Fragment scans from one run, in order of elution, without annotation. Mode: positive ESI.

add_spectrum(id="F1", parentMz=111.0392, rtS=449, ms2={70.0403: 6, 72.9370: 5, 87.0041: 100, 88.0045: 49, 89.0020: 21, 96.0093: 27, 97.0096: 73, 98.0070: 27, 100.0112: 5})

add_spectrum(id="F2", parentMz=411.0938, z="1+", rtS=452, ms2={50.6790: 6, 50.7139: 6, 54.2295: 5, 60.6221: 5, 73.1696: 7, 130.4236: 8, 224.5892: 7, 245.6569: 7, 327.0788: 27, 411.0932: 100})

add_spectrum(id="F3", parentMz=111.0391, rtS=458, ms2={70.0650: 4, 87.0041: 100, 88.0042: 39, 89.0022: 5, 96.0093: 25, 97.0095: 43, 98.0073: 5, 100.0110: 7})

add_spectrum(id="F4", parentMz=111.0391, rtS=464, ms2={70.0401: 10, 72.9143: 4, 87.0041: 100, 88.0044: 33, 89.0023: 9, 96.0093: 27, 97.0094: 53, 98.0073: 11})

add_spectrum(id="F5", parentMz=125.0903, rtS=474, ms2={83.0604: 32, 107.0606: 6, 125.0907: 100})

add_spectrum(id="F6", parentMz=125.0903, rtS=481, ms2={83.0604: 33, 107.0604: 7, 125.0907: 100})

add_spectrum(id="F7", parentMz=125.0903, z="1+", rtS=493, ms2={83.0604: 32, 107.0605: 6, 125.0907: 100})

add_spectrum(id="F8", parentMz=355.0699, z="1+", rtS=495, ms2={53.9266: 6, 57.0547: 6, 73.0469: 27, 79.0205: 7, 84.8848: 6, 89.1052: 6, 91.0574: 100, 114.0735: 16, 116.9753: 7, 218.8688: 8, 268.9789: 9, 285.0095: 74, 308.9004: 50, 355.0694: 15})

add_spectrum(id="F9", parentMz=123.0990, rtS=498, ms2={82.0651: 100, 83.0605: 27})

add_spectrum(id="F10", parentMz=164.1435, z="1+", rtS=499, ms2={122.0965: 11, 123.0917: 97, 124.0869: 17, 124.0952: 5, 164.1434: 100})

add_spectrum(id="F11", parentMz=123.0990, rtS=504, ms2={82.0651: 100})

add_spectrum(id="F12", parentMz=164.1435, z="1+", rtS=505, ms2={122.0967: 7, 123.0917: 100, 124.0869: 14, 124.0952: 5, 164.1435: 86})

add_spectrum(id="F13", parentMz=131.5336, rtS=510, ms2={86.0964: 8, 87.0041: 84, 88.0042: 100, 88.0758: 4, 89.0019: 22, 96.0093: 10, 97.0095: 88, 98.0072: 19, 99.0136: 7, 100.0137: 9, 106.0148: 10, 110.0199: 13, 111.0202: 41, 112.0179: 10, 113.9637: 25, 115.9641: 24, 116.9717: 4, 120.0255: 7})

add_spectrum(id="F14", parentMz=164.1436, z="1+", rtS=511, ms2={122.0967: 5, 123.0917: 100, 124.0869: 13, 124.0953: 4, 164.1434: 64})

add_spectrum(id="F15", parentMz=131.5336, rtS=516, ms2={86.0965: 4, 87.0042: 43, 88.0043: 100, 88.0757: 6, 89.0020: 18, 97.0095: 58, 98.0072: 20, 105.9748: 3, 111.0203: 28, 112.0180: 8, 113.9638: 14, 115.9641: 23, 116.9722: 4})

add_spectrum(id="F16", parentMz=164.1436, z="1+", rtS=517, ms2={123.0917: 100, 124.0869: 21, 124.0955: 5, 164.1435: 45})

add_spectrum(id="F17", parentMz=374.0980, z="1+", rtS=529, ms2={73.0469: 32, 91.0574: 100, 92.0570: 15, 93.0542: 25, 114.0737: 20, 270.9745: 11, 277.2892: 3, 285.0092: 11, 286.0087: 5, 287.0067: 56, 288.0069: 17, 301.0590: 5, 305.0176: 5, 357.0660: 6})

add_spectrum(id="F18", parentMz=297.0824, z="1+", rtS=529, ms2={80.1098: 54, 120.0589: 50, 214.2442: 60, 256.2632: 100, 283.0298: 81})

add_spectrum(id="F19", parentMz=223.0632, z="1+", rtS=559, ms2={61.9800: 37, 63.9280: 35, 92.0847: 39, 175.0630: 44, 223.0626: 100})

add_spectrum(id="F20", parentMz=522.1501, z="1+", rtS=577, ms2={91.0573: 16, 149.0453: 10, 167.0556: 38, 239.0947: 4, 281.0507: 11, 299.0614: 100, 300.0629: 6, 311.2939: 10, 344.9745: 19, 359.0294: 9, 415.0354: 9, 481.1133: 3})

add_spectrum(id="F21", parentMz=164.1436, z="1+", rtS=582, ms2={123.0917: 100, 124.0956: 5, 164.1435: 52})

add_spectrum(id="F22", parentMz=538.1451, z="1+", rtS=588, ms2={91.0572: 5, 167.0552: 13, 223.0634: 67, 223.0835: 4, 224.0635: 4, 225.0424: 27, 227.0238: 4, 281.0523: 10, 299.0615: 100, 300.0624: 13, 359.0303: 4, 415.0373: 11, 418.9966: 6})

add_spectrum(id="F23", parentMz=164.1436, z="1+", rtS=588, ms2={122.0962: 3, 123.0917: 100, 124.0954: 5, 164.1435: 62})

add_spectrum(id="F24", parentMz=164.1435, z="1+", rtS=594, ms2={122.0964: 4, 123.0917: 100, 124.0952: 5, 164.1434: 86})

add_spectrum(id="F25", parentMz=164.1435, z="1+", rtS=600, ms2={122.0965: 5, 123.0917: 94, 124.0952: 6, 164.1435: 100})

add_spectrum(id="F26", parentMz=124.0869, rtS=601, ms2={82.0652: 13, 124.0870: 100})

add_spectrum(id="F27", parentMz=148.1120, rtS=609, ms2={64.9275: 19, 105.9537: 8, 123.9644: 100, 124.9681: 7, 148.1120: 6})

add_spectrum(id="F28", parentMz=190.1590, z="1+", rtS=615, ms2={95.9080: 2, 106.9046: 2, 108.9041: 22, 147.9304: 3, 149.9308: 19, 150.1278: 12, 186.2131: 2, 190.1589: 100})

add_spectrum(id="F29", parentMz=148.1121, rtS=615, ms2={64.9275: 20, 105.9539: 8, 123.9644: 100, 124.9682: 7, 148.1121: 87})

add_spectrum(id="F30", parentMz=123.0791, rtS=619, ms2={79.0542: 100})

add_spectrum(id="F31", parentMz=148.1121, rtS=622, ms2={64.9275: 18, 105.9535: 9, 123.9644: 100, 124.9686: 8, 148.1121: 58})

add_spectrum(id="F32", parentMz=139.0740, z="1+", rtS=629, ms2={56.0619: 32, 86.0941: 42, 98.0966: 41, 116.9718: 100, 121.0404: 45})

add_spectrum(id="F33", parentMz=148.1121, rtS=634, ms2={64.9274: 18, 105.9538: 8, 123.9644: 100, 124.9680: 7, 148.1120: 43})

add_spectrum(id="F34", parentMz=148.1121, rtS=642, ms2={64.9275: 19, 105.9536: 7, 123.9644: 100, 124.9681: 7, 148.1120: 40})

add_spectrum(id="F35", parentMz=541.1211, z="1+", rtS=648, ms2={91.0575: 5, 147.0327: 3, 167.0555: 8, 168.0573: 4, 169.0522: 7, 299.0611: 8, 300.0622: 4, 301.0591: 28, 302.0597: 17, 303.0577: 18, 541.1207: 100})

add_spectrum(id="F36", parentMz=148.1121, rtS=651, ms2={64.9275: 18, 105.9538: 6, 123.9644: 100, 124.9680: 8, 148.1121: 41})

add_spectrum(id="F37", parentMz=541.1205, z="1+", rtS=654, ms2={73.0470: 1, 91.0576: 10, 93.0540: 2, 149.0450: 1, 150.0466: 2, 151.0418: 2, 167.0553: 10, 168.0563: 3, 169.0524: 9, 170.0528: 2, 225.0617: 2, 239.0953: 2, 241.0923: 3, 272.0683: 1, 283.0487: 2, 299.0622: 7, 300.0617: 10, 301.0594: 28, 301.1504: 1, 302.0598: 16, 303.0562: 14, 304.0597: 3, 346.9748: 2, 347.9767: 3, 348.9705: 6, 361.0272: 2, 419.0357: 2, 541.1207: 100})

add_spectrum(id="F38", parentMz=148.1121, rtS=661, ms2={64.9275: 17, 105.9539: 8, 123.9644: 100, 124.9680: 9, 148.1121: 51})

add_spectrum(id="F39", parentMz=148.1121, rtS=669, ms2={64.9274: 17, 105.9537: 9, 123.9644: 100, 124.9679: 4, 148.1121: 48})

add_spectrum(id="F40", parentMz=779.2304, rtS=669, ms2={73.0470: 22, 91.0574: 100, 92.0565: 4, 93.0544: 5, 114.0734: 26, 149.0449: 3, 167.0555: 31, 223.0639: 28, 224.0662: 8, 225.0422: 15, 225.0622: 9, 268.9764: 3, 285.0094: 43, 286.0095: 18, 287.0072: 31, 288.0092: 4, 299.0611: 41, 300.0623: 27, 301.0598: 32, 303.0207: 3, 355.0693: 38, 356.0707: 27, 357.0685: 44, 358.0671: 15, 359.0284: 32, 360.0298: 26, 361.0260: 37, 362.0272: 12})

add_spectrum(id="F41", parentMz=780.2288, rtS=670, ms2={73.0469: 27, 91.0574: 100, 92.0567: 7, 93.0542: 7, 114.0735: 15, 167.0555: 21, 169.0527: 14, 223.0636: 13, 224.0648: 7, 225.0623: 11, 227.0396: 6, 285.0094: 35, 286.0095: 23, 287.0067: 32, 288.0087: 6, 299.0612: 29, 300.0620: 31, 301.0581: 31, 302.0607: 14, 303.0550: 5, 355.0694: 19, 356.0702: 28, 357.0683: 44, 358.0697: 26, 359.0277: 28, 360.0293: 23, 361.0259: 39, 362.0272: 20})

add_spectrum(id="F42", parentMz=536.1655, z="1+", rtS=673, ms2={73.0468: 5, 91.0573: 19, 149.0450: 11, 167.0553: 33, 223.0638: 4, 239.0954: 4, 281.0515: 10, 299.0616: 100, 300.0627: 16, 344.9772: 16, 359.0279: 8, 415.0397: 8})

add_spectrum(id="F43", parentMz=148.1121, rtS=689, ms2={64.9275: 20, 105.9537: 8, 123.9644: 100, 124.9682: 8, 148.1120: 44})

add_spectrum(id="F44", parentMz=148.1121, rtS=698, ms2={64.9275: 17, 105.9539: 8, 123.9644: 100, 124.9681: 6, 148.1121: 40})

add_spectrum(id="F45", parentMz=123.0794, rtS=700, ms2={82.0651: 100, 83.0604: 98})

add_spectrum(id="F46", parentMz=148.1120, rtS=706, ms2={64.9275: 19, 105.9536: 6, 123.9644: 100, 124.9679: 6, 148.1120: 34})

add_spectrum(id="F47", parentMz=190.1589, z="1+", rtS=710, ms2={106.9042: 5, 108.9043: 16, 147.9310: 2, 149.9303: 10, 150.1277: 11, 159.1299: 1, 167.9427: 1, 190.1590: 100})

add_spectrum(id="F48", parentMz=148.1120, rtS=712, ms2={64.9274: 18, 105.9537: 7, 108.0807: 4, 123.9643: 100, 124.9681: 7, 148.1120: 68})

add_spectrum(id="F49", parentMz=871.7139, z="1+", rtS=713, ms2={72.0546: 5, 74.9445: 5, 106.9506: 9, 122.9247: 33, 168.9455: 8, 174.9384: 8, 182.1191: 5, 190.9134: 7, 226.9510: 11, 242.9252: 100, 258.8989: 36, 378.8977: 9, 393.1415: 6, 484.0360: 7})

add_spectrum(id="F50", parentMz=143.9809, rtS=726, ms2={56.9651: 18, 62.9293: 4, 70.0126: 15, 79.0179: 100, 88.0231: 84, 97.0284: 5, 102.0338: 3, 120.9649: 4, 121.9661: 26})

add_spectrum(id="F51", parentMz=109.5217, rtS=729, ms2={72.9372: 3, 74.9976: 4, 77.9987: 4, 86.0063: 5, 87.0040: 100, 96.0093: 25, 98.0135: 7})

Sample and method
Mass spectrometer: Q Exactive
Study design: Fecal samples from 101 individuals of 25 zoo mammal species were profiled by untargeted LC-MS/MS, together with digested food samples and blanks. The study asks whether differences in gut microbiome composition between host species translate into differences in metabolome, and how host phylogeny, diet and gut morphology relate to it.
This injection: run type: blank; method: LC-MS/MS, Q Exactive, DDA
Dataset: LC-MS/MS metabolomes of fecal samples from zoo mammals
